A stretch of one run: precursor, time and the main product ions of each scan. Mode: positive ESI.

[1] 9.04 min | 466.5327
91.0751	46
101.0643	45
123.1152	44
125.1353	43
134.0879	47
141.0951	47
147.1185	43
148.1185	58
151.0949	45
225.1000	42
242.2840	61
245.1329	52
259.1289	44
270.3166	87
271.3221	99
331.3231	44
370.1956	45
374.2269	44
397.0639	44
416.1977	53
425.3284	55
438.8166	46
446.3660	50
447.4089	64
463.2912	47
464.4214	51
464.5153	96
466.5363	999

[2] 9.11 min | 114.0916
93.9606	132
96.0826	127
114.0908	999

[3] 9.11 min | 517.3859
90.9764	123
140.1071	133
153.0880	142
177.0996	147
187.0567	121
193.0810	144
216.9190	118
233.1144	651
234.1179	241
235.1330	329
240.0776	130
249.1550	118
259.1766	118
261.1453	137
273.1747	140
287.1532	185
302.1506	121
321.7132	182
371.2824	142
395.3671	147
396.2280	118
408.2293	168
432.0044	123
475.2763	130
493.8399	125
514.4131	246
515.3906	218
517.3865	999

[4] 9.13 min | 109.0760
80.9406	120
92.0490	80
109.0764	999

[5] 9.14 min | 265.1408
98.9825	144
109.0632	126
116.9708	142
124.0854	78
141.0571	131
165.1025	46
178.0852	99
180.9941	94
184.0804	110
186.1118	158
199.0998	103
205.1113	115
206.1005	131
206.1661	76
209.1542	110
223.0849	103
225.0699	121
235.1207	112
243.0826	96
246.1329	94
247.0913	80
249.1896	105
263.1510	39
265.1399	999

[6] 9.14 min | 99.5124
99.0571	848
99.0722	969
99.0885	802
99.5292	999

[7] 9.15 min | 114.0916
92.5036	47
101.5084	129
102.5165	13
114.0915	999

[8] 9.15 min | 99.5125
88.0069	724
89.0037	999
97.0066	551

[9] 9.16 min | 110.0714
88.0078	146
110.0724	999

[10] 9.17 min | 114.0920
108.0152	100
114.0917	999

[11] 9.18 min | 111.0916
100.0177	128
109.0424	100
111.0915	999

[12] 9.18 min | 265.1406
98.9805	154
105.0725	170
125.0595	167
135.0980	192
137.0600	130
155.9920	127
161.1011	165
180.0165	86
194.1239	59
196.0872	108
198.9736	100
204.0875	165
206.1433	122
207.1063	146
207.1252	162
208.0975	111
221.0939	132
224.0957	38
231.1744	157
239.1773	57
243.9233	127
244.0196	173
244.1780	162
247.1538	184
249.1425	213
249.2053	143
252.1421	105
265.1417	999

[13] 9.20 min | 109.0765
77.9987	155
93.0452	109
98.0137	185
109.0758	999

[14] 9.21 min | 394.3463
109.1006	107
113.1367	101
147.1135	88
148.0796	90
148.1256	110
151.0923	82
155.0152	176
157.0989	90
162.9916	80
173.1270	88
189.1644	115
191.0036	85
230.9991	78
235.1298	91
242.1257	88
255.1106	83
260.1089	82
269.1218	128
271.3114	90
285.1152	85
293.1302	85
322.2483	142
333.1781	104
355.1162	105
375.3271	86
375.3618	83
392.3590	137
394.3474	999

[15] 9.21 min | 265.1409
80.9460	102
87.0879	182
91.0561	107
110.0746	142
142.1193	121
143.1022	99
144.1004	174
165.1076	118
171.1108	121
175.1077	80
183.1132	142
205.1425	139
206.0262	206
212.1030	88
224.0956	145
225.1206	107
238.0103	137
247.0475	171
248.2395	54
249.1500	316
254.7595	104
265.1424	999

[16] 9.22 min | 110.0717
77.9987	176
78.9975	204
97.0125	182
98.0157	353
110.0720	999

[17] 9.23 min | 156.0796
85.0426	47
98.0629	180
98.0807	189
115.9753	182
127.0618	120
156.0812	999

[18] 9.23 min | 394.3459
96.0846	107
105.0175	118
121.1006	97
167.1757	118
172.0980	83
173.0173	112
175.0157	120
179.1800	95
200.1577	91
213.1148	116
219.0884	97
245.1545	105
254.1064	105
255.0612	99
261.0847	118
268.1118	103
270.0686	99
292.3140	95
295.1557	114
307.1859	120
313.1698	93
314.1678	99
327.0449	85
333.2981	114
373.7845	112
379.3089	85
392.3643	151
394.3472	999

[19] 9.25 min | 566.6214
83.0632	50
99.0776	42
153.0637	48
226.9562	61
252.2483	52
264.2664	44
267.2351	43
273.2047	46
275.1205	52
280.2722	55
285.1291	45
296.3279	70
298.3456	82
299.6852	42
312.3217	63
324.1896	68
336.1902	47
355.2412	42
367.2715	45
383.2495	49
545.5140	59
564.3635	99
564.4288	88
564.4656	58
564.6047	442
564.6719	45
564.9310	52
566.6219	999

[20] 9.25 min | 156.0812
96.0827	71
109.0820	124
114.0926	143
156.0816	999

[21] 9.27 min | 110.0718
93.0429	155
110.0721	999

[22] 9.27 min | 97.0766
97.0764	999

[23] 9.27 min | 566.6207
125.1109	87
151.1169	71
179.0791	63
190.0572	59
296.3287	59
297.3131	68
310.3198	60
311.3089	85
312.3158	62
321.1612	68
332.0909	81
337.0948	73
349.2480	67
355.2426	120
355.2854	67
421.2342	62
430.9189	58
456.3085	58
461.7778	89
463.3470	62
515.3112	67
522.2847	61
526.3773	75
533.3196	59
563.4026	80
564.4869	61
564.6072	711
566.6212	999

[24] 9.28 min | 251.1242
101.0604	165
114.0608	165
141.9797	180
152.1157	122
159.0614	139
172.0916	215
179.1163	125
184.0806	183
191.1304	142
192.1183	186
203.0581	154
207.0952	151
208.1838	93
208.9562	128
209.0798	58
210.0641	128
220.1198	139
233.0284	131
236.1495	244
236.2229	35
251.1281	999

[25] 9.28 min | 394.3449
90.9784	93
116.9710	76
123.1175	89
133.1021	94
140.0344	137
153.0366	99
171.1007	109
172.0956	103
187.1521	107
191.0204	94
199.0804	99
215.0349	112
254.1067	84
264.0584	98
308.3232	79
310.9926	81
313.2897	107
331.1640	86
334.1192	99
337.2664	81
348.2233	79
349.3372	86
352.2155	86
377.1054	78
377.3217	79
379.3043	89
392.1056	93
394.3468	999

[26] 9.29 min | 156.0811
95.0545	134
114.0691	91
115.9646	158
137.0530	155
156.0811	999

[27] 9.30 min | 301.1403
90.9764	182
98.1023	299
103.0808	190
121.0634	255
147.0798	259
151.1534	202
158.0998	170
165.0566	198
183.1025	271
192.0905	32
250.1414	178
255.0866	247
257.8789	121
262.0234	230
262.1844	235
282.2891	194
299.1791	186
299.3511	287
301.1383	999

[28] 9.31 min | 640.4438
93.0704	75
101.0782	81
115.1116	126
144.1195	70
172.1008	73
173.1547	89
214.1564	71
219.1030	67
235.8224	88
250.1225	73
254.0635	73
254.0999	142
271.0135	77
371.2423	83
385.2442	71
389.2583	152
412.2440	72
413.2538	70
445.0182	68
463.2864	68
611.4648	78
629.4157	74
637.5240	71
637.6223	68
637.9603	84
638.3453	79
638.5773	87
640.4450	999

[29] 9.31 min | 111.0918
109.0383	166
111.0910	999

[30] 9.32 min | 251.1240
114.0627	227
159.0787	124
172.0987	262
173.1349	165
180.0405	193
190.1583	176
191.0778	183
195.1140	220
197.1074	176
204.2210	183
209.1340	148
229.0091	158
230.0090	220
234.1158	265
249.1142	207
251.1239	999

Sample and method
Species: Homo sapiens
Mass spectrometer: maXis
Material: skin of right hand
Project: Amazon urbanization skin and environmental samples
Keywords: Amazon, skin, environment, urbanization
